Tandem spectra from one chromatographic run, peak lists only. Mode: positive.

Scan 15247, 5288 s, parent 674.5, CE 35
657.4[210]
656.4[999]
646.2[202]
629.5[201]
628.2[207]
615.5[175]
578.0[293]
529.5[207]
508.4[285]
484.6[223]
432.3[169]
383.2[200]
373.3[141]
336.2[142]

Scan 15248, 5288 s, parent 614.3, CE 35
597.4[475]
596.5[245]
595.9[999]
579.1[525]
578.3[700]
572.4[325]
567.8[395]
554.4[300]
546.1[272]
536.6[263]
529.4[297]
485.8[224]
415.2[249]
352.2[358]

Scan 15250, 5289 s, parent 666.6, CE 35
649.4[134]
648.4[999]
647.7[130]
630.3[177]
611.7[262]
606.5[167]
605.5[330]
508.4[104]
497.7[177]
395.3[120]
354.7[133]
311.3[109]
305.9[121]
241.0[122]

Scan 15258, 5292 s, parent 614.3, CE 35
597.3[252]
596.3[999]
579.2[329]
572.2[407]
567.4[247]
565.0[214]
555.0[291]
547.2[239]
518.3[235]
507.4[220]
426.5[229]
359.1[276]
334.5[202]
306.6[202]

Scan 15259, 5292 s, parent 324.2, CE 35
268.1[999]
212.1[31]

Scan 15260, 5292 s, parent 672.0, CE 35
654.7[292]
653.5[999]
637.2[364]
636.2[258]
626.6[490]
625.4[138]
567.2[436]
541.4[243]
522.9[270]
482.0[141]
469.4[202]
463.4[315]
423.1[209]
365.4[137]

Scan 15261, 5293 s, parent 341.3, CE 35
325.2[999]
307.3[50]
301.4[39]
249.3[26]
247.2[28]
175.0[26]
122.9[22]
108.9[21]

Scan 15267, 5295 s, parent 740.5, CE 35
599.5[999]

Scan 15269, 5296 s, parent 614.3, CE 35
597.2[999]
596.3[581]
595.3[165]
587.0[178]
579.0[181]
578.1[267]
572.7[363]
568.0[414]
565.5[232]
441.3[263]
373.3[203]
351.6[195]
297.3[247]
275.2[201]

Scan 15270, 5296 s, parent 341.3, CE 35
325.2[999]
307.3[52]
301.2[36]
283.1[20]
249.3[22]
247.2[22]
175.0[26]
123.0[35]
108.9[23]

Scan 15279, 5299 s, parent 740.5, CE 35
599.6[999]

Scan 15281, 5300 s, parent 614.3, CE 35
597.3[545]
596.2[999]
578.6[775]
577.9[633]
568.6[857]
561.2[740]
554.5[381]
540.3[408]
435.5[391]
406.4[445]
352.4[657]
351.1[510]
288.1[418]
278.0[379]

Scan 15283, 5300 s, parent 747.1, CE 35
729.5[209]
728.5[999]
700.4[418]
691.2[389]
687.5[276]
685.4[435]
618.6[300]
587.0[309]
556.2[240]
479.1[206]
431.5[207]
395.6[199]
387.0[337]
296.4[196]

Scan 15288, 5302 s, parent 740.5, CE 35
599.5[999]

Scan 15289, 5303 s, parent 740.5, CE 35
600.6[458]
599.5[999]

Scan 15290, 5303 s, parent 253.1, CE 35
253.0[498]
238.1[176]
235.2[524]
225.0[205]
217.2[72]
211.1[62]
207.1[105]
197.1[97]
177.1[62]
167.1[66]
161.0[51]
150.9[999]
128.9[72]
122.9[74]

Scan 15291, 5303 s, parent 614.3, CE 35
597.3[482]
596.2[999]
595.4[362]
591.3[276]
582.6[294]
578.9[330]
572.9[264]
560.3[308]
538.9[239]
525.5[263]
494.8[255]
484.5[299]
277.9[225]
271.1[418]

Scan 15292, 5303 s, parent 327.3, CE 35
310.2[999]
292.1[37]
282.4[48]
250.2[60]
234.1[79]
230.1[46]
229.2[29]
228.2[49]
215.8[41]
214.1[46]
213.2[30]
153.9[25]
143.0[32]
111.0[26]

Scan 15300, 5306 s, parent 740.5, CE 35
723.6[20]
600.5[482]
599.5[999]

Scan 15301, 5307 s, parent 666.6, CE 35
649.1[533]
648.5[999]
631.7[347]
606.9[246]
605.8[162]
603.3[210]
590.2[185]
568.2[167]
561.4[199]
492.5[247]
351.5[312]
305.5[206]
255.1[188]
193.1[193]

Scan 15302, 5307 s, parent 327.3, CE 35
310.3[999]
292.2[52]
282.2[69]
250.3[59]
234.1[57]
233.0[25]
229.2[27]
228.2[58]
216.0[54]
215.1[31]
214.1[60]
213.2[26]
143.9[26]
129.0[23]

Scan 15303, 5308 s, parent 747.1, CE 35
729.4[830]
728.3[999]
701.2[372]
652.0[359]
631.4[401]
611.5[303]
572.9[426]
532.4[296]
486.5[409]
439.8[298]
393.6[373]
371.5[321]
325.3[406]
279.2[388]

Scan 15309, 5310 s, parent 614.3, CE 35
597.1[579]
596.1[999]
586.6[167]
578.8[158]
572.1[201]
555.3[206]
554.5[220]
535.5[165]
526.1[154]
457.5[137]
325.0[153]
307.5[195]
231.3[135]
225.3[152]

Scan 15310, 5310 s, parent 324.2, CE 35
268.1[999]
212.0[31]

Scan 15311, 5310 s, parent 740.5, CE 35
723.4[26]
600.6[463]
599.5[999]

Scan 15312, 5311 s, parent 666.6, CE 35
649.7[549]
648.5[999]
634.5[218]
620.6[344]
612.4[232]
605.7[183]
562.2[173]
540.8[577]
489.5[275]
480.2[255]
478.5[282]
359.6[199]
349.4[178]
245.4[217]

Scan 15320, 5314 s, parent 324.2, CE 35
268.1[999]
212.0[26]

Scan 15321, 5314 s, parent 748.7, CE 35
730.7[530]
729.7[999]
712.3[552]
702.1[989]
689.4[820]
688.3[419]
661.5[871]
626.7[396]
600.0[465]
586.0[514]
514.9[434]
376.3[495]
349.2[472]
307.4[837]

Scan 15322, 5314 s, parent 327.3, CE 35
311.1[24]
310.2[999]
297.1[29]
292.2[59]
282.2[72]
250.1[80]
249.1[30]
234.1[49]
228.1[55]
216.0[49]
215.2[27]
214.1[48]
213.0[33]
144.1[28]

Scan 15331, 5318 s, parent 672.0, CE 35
662.9[214]
654.2[349]
653.4[999]
628.5[194]
611.8[191]
597.4[185]
567.2[693]
525.3[173]
523.6[167]
480.7[260]
407.1[178]
393.4[215]
384.4[171]
240.4[165]

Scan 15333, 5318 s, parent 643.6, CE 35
626.4[229]
625.2[999]
609.6[370]
608.3[198]
592.6[195]
580.3[214]
569.3[266]
469.1[374]
415.2[204]
403.3[208]
397.3[273]
367.0[349]
337.1[174]
281.2[221]

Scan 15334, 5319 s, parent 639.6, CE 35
635.2[77]
621.4[999]
611.5[99]
593.0[111]
579.5[100]
551.5[84]
535.4[83]
523.4[74]
406.9[147]
405.2[77]
389.3[419]
387.2[195]
379.4[74]
371.3[84]

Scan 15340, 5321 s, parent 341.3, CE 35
323.3[999]
313.3[22]
305.2[57]
299.3[21]
247.3[38]
223.2[20]
183.1[25]
173.1[29]
157.0[33]
135.0[21]
121.0[21]

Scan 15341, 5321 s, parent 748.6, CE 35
731.5[733]
730.5[999]
701.8[248]
699.4[298]
660.0[213]
621.3[197]
577.3[192]
500.4[172]
477.3[163]
467.5[203]
453.1[163]
349.8[218]
270.9[357]
236.3[257]

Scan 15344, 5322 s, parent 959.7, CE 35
941.7[999]
913.3[537]
910.0[163]
872.0[148]
789.6[161]
786.5[198]
737.4[160]
725.4[559]
693.3[190]
639.5[183]
539.5[207]
496.9[333]
439.5[347]
420.4[196]

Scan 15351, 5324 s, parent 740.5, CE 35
721.5[21]
599.5[999]

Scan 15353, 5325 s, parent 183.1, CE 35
165.0[999]
155.0[21]
146.8[518]
141.9[30]
129.0[141]
123.0[70]
110.9[28]
68.9[44]

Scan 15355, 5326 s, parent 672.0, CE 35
657.5[166]
654.5[336]
653.5[999]
609.6[319]
597.4[214]
567.3[354]
551.9[183]
551.2[216]
519.9[176]
493.4[277]
427.3[213]
327.2[224]
293.0[158]
251.1[174]

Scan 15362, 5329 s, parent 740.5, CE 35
599.5[999]

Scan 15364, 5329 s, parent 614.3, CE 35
597.2[833]
596.4[764]
595.5[771]
578.0[508]
573.4[535]
572.1[999]
569.0[568]
568.0[400]
561.4[384]
553.6[373]
479.1[398]
448.2[643]
404.9[406]
309.1[376]

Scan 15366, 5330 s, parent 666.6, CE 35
649.4[739]
648.3[999]
643.9[260]
631.2[485]
617.4[223]
613.2[275]
609.6[214]
608.1[176]
599.2[170]
476.2[211]
460.2[247]
453.5[217]
367.5[224]
342.3[270]

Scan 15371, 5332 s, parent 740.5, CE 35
722.4[22]
599.5[999]

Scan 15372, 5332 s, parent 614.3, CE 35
597.4[447]
596.5[950]
595.7[999]
582.5[267]
579.4[310]
578.4[720]
572.8[619]
555.2[775]
510.1[327]
482.3[216]
463.1[295]
309.0[453]
306.5[412]
182.9[223]

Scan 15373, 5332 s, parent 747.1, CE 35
729.3[804]
728.4[999]
723.8[251]
710.7[260]
700.9[393]
692.9[280]
687.7[443]
684.3[265]
653.2[264]
605.5[277]
559.6[303]
383.1[271]
369.8[275]
248.8[237]

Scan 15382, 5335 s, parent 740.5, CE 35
600.6[556]
599.5[999]

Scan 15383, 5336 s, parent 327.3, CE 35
311.0[25]
310.2[999]
297.2[46]
292.2[35]
282.2[64]
250.2[69]
228.2[65]
227.1[34]
214.2[44]
199.1[24]
172.2[23]
142.9[34]
130.0[27]
128.9[35]

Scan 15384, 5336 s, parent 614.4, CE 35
597.5[567]
596.5[999]
595.6[467]
586.9[338]
579.4[250]
573.0[284]
568.7[228]
567.9[354]
397.2[529]
357.4[328]
355.0[210]
352.2[710]
349.2[237]
347.2[189]

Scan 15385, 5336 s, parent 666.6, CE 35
666.8[103]
649.3[529]
648.3[999]
631.0[84]
625.3[82]
618.0[102]
606.5[89]
554.6[92]
518.2[148]
513.2[92]
464.6[92]
332.0[104]
329.4[105]
223.2[88]

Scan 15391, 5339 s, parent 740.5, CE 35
723.2[20]
600.6[499]
599.5[999]

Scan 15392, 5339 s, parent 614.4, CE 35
596.6[999]
595.5[247]
578.7[331]
573.3[328]
572.2[337]
561.1[384]
554.8[210]
552.3[190]
484.6[345]
395.0[190]
365.9[231]
359.3[226]
306.8[211]
253.3[273]

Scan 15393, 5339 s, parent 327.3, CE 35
310.2[999]
309.3[59]
297.2[65]
292.4[61]
282.4[42]
250.2[65]
249.3[31]
228.2[36]
214.1[37]
144.1[22]
143.0[35]
129.0[30]

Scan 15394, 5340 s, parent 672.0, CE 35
654.6[156]
653.6[999]
635.7[215]
611.3[198]
597.6[126]
585.6[157]
541.6[291]
529.3[125]
483.5[133]
463.4[180]
411.4[160]
369.4[125]
221.1[166]
208.9[137]

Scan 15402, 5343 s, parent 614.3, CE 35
597.3[999]
596.3[739]
589.0[213]
583.8[264]
572.5[380]
571.7[458]
570.2[170]
568.6[526]
565.3[243]
526.5[244]
370.1[218]
327.5[202]
311.2[240]
306.8[308]

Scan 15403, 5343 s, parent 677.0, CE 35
659.7[766]
658.6[999]
639.9[249]
633.3[314]
619.3[337]
609.3[229]
605.4[345]
547.4[405]
517.5[267]
455.1[458]
439.2[288]
389.3[237]
311.2[232]
305.1[303]

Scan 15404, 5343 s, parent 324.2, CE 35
268.2[999]
212.1[30]

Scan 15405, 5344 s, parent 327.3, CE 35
311.1[25]
310.2[999]
297.0[47]
292.2[39]
282.2[69]
250.2[60]
249.2[41]
228.1[37]
227.2[27]
214.1[35]
213.2[28]
129.9[21]
129.1[35]

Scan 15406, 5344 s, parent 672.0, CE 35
654.4[408]
653.2[999]
636.6[225]
625.5[351]
579.5[302]
567.1[298]
541.4[208]
517.4[157]
509.2[205]
491.2[209]
431.5[165]
367.3[210]
287.3[155]
253.1[197]

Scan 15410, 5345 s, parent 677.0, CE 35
659.1[999]
658.1[374]
644.7[234]
640.9[309]
630.1[413]
625.0[380]
619.6[377]
603.3[277]
589.4[276]
515.9[314]
417.4[290]
399.1[302]
377.2[295]
285.2[250]

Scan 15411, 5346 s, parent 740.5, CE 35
723.7[22]
600.5[610]
599.5[999]

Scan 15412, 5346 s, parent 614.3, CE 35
597.4[301]
596.3[999]
590.9[344]
579.4[439]
572.5[499]
567.9[287]
565.3[356]
556.2[392]
554.6[258]
549.7[345]
533.6[294]
512.5[255]
405.6[239]
305.7[576]

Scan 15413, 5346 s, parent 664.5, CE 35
647.4[999]
646.8[244]
645.7[30]
634.4[25]
632.3[23]
608.3[30]
607.4[31]
603.3[58]
559.3[54]
535.3[75]
321.0[39]
309.0[43]
277.3[155]
263.1[36]

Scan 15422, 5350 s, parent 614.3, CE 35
596.5[999]
595.6[503]
573.1[275]
571.9[200]
569.7[151]
547.4[126]
539.9[175]
524.6[170]
508.2[126]
455.4[139]
425.1[123]
382.5[167]
352.5[398]
331.4[194]

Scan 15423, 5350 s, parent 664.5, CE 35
647.5[999]
646.8[385]
645.4[40]
627.7[62]
608.4[45]
603.1[65]
559.3[72]
535.2[80]
321.1[58]
309.1[78]
303.2[49]
299.2[56]
277.2[122]
265.0[50]

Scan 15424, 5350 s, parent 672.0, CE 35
654.3[304]
653.2[999]
637.6[151]
627.5[189]
611.1[226]
597.5[178]
585.3[177]
583.4[175]
567.0[367]
557.4[154]
483.4[242]
481.3[150]
425.3[160]
309.3[229]

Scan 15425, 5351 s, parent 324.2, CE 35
268.1[999]
212.1[30]

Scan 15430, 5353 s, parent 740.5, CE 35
722.4[38]
599.5[999]

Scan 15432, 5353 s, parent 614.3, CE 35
597.3[150]
596.4[999]
578.2[468]
572.1[239]
568.5[238]
567.6[215]
556.3[114]
555.1[197]
552.2[119]
546.5[142]
410.8[194]
335.4[130]
293.0[101]
270.2[194]

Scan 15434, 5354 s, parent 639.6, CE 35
621.6[999]
621.0[111]
611.4[366]
603.4[103]
593.7[131]
579.2[92]
509.4[112]
479.4[85]
406.7[192]
391.5[86]
389.4[492]
371.3[324]
335.2[103]
319.0[85]

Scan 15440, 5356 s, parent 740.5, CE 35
599.5[999]

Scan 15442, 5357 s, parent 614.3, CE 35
596.8[551]
595.8[999]
587.6[335]
579.2[644]
578.3[270]
573.2[340]
572.4[325]
571.5[769]
540.4[246]
484.4[346]
425.2[221]
362.6[412]
352.5[266]
308.4[283]

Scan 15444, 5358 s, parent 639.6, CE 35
621.5[999]
611.7[194]
579.5[120]
565.4[160]
539.4[109]
451.4[113]
407.4[320]
391.1[118]
389.4[759]
379.2[104]
371.2[271]
369.3[230]
325.3[145]
319.4[117]

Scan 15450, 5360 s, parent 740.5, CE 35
599.5[999]

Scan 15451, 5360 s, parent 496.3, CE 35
478.5[999]
184.0[398]

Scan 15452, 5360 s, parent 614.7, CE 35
597.4[999]
596.3[812]
581.3[156]
579.2[284]
572.3[227]
570.4[245]
555.2[220]
479.6[165]
471.4[197]
444.3[240]
441.4[205]
307.4[286]
295.5[191]
225.3[166]

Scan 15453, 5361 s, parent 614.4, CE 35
597.3[472]
596.2[999]
586.3[219]
573.2[188]
572.3[207]
562.5[198]
554.8[253]
487.9[172]
355.2[158]
352.4[256]
334.5[193]
332.4[151]
307.5[228]
292.9[191]

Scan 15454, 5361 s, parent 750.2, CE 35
731.5[999]
708.2[404]
703.1[406]
691.7[412]
653.8[470]
561.7[357]
545.1[408]
538.5[396]
537.5[877]
474.5[425]
449.2[409]
447.5[458]
421.4[636]
411.2[868]

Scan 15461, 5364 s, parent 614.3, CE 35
597.2[399]
596.2[999]
578.0[237]
573.2[198]
568.2[183]
537.6[205]
487.7[222]
439.3[247]
326.2[189]
308.2[269]
307.6[242]
279.3[197]
250.1[263]
218.3[274]

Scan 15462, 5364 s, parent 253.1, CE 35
253.2[387]
238.1[130]
235.0[599]
225.2[192]
217.2[125]
211.0[63]
207.0[139]
195.1[179]
193.1[51]
164.8[56]
152.0[86]
151.0[999]
129.0[116]
123.0[104]

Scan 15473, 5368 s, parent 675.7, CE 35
657.8[999]
657.0[503]
643.4[178]
640.4[239]
617.5[315]
615.5[293]
608.7[199]
587.6[225]
576.2[246]
573.5[190]
532.7[192]
375.3[248]
311.0[273]
298.0[235]

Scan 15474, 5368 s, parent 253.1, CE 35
253.1[392]
238.2[131]
235.1[516]
225.1[215]
217.1[111]
207.2[71]
197.0[78]
195.0[73]
193.1[84]
174.9[74]
152.0[61]
150.9[999]
128.9[103]
123.0[102]

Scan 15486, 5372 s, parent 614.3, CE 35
597.4[742]
596.5[999]
595.8[991]
579.5[623]
578.5[712]
572.3[587]
568.0[630]
564.3[388]
547.5[383]
484.4[405]
446.8[451]
441.0[450]
359.0[460]
306.5[394]

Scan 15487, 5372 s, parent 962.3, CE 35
944.4[999]
933.9[316]
915.6[480]
901.9[234]
873.6[445]
773.3[316]
761.6[250]
631.5[380]
627.2[491]
594.4[294]
587.5[241]
555.5[262]
551.1[448]
387.2[328]

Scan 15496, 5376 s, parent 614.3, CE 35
596.4[994]
595.5[657]
579.5[795]
578.5[999]
572.4[810]
568.1[744]
565.7[331]
560.8[413]
550.2[561]
534.5[418]
523.5[315]
484.2[591]
334.1[528]
307.4[459]

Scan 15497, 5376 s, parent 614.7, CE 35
597.1[692]
596.2[999]
579.3[593]
578.7[342]
572.1[168]
568.7[246]
568.1[228]
555.4[309]
547.3[358]
498.6[178]
447.4[155]
357.2[168]
308.4[250]
235.2[166]

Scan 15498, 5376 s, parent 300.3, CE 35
282.2[999]

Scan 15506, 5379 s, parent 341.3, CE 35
323.3[999]
305.3[36]
299.2[20]
247.2[22]
173.0[28]
121.0[20]

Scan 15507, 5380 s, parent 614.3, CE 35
614.0[422]
596.6[999]
595.7[365]
578.9[349]
578.0[505]
573.3[343]
572.3[251]
567.7[274]
555.3[467]
554.3[281]
547.0[402]
528.2[385]
361.2[290]
338.7[249]

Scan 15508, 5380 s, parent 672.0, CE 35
655.3[219]
653.5[999]
633.8[178]
597.6[160]
575.6[156]
567.1[390]
483.6[234]
463.2[181]
411.2[147]
407.2[181]
379.2[144]
351.4[165]
349.4[291]
313.1[261]

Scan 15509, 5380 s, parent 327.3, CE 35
310.2[999]
309.5[146]
292.3[55]
282.2[65]
250.1[80]
249.2[25]
228.1[69]
227.1[28]
214.1[73]
213.3[34]
144.1[28]
130.0[28]
129.0[28]
111.0[27]

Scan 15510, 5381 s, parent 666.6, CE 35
649.4[276]
648.5[999]
639.4[197]
634.7[192]
631.1[416]
630.5[626]
609.6[202]
608.4[213]
594.2[357]
511.2[225]
494.6[349]
420.3[198]
413.4[270]
358.3[195]

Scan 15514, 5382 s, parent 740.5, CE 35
599.5[999]

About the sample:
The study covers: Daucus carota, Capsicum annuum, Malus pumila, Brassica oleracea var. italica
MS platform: LTQ-FT (Thermo Fisher Scientific)
This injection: tissue: fruit; isolate: KDRI2022_SE62_KP001; organism: Malus pumila
Title: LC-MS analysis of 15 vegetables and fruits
